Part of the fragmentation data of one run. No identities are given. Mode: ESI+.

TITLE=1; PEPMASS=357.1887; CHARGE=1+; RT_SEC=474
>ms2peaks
(77.040, 4) (80.948, 5) (81.084, 4) (90.977, 12) (109.102, 5)
(117.056, 5) (119.086, 5) (123.081, 5) (149.060, 13) (150.063, 14)
(173.096, 5) (220.935, 8) (289.139, 8) (357.192, 100)

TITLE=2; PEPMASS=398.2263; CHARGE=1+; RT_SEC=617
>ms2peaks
(81.070, 19) (93.070, 19) (95.086, 22) (105.070, 14) (107.086, 13)
(109.101, 16) (119.086, 22) (121.101, 19) (133.101, 16) (135.117, 12)
(143.107, 12) (145.101, 12) (159.117, 15) (243.211, 12) (275.079, 17)
(353.252, 19) (380.327, 21) (398.229, 100)

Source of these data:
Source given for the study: environmental samples
Mass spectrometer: Q Exactive
This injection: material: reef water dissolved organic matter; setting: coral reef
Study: Moorea2021 Diel PearlJam Recharge
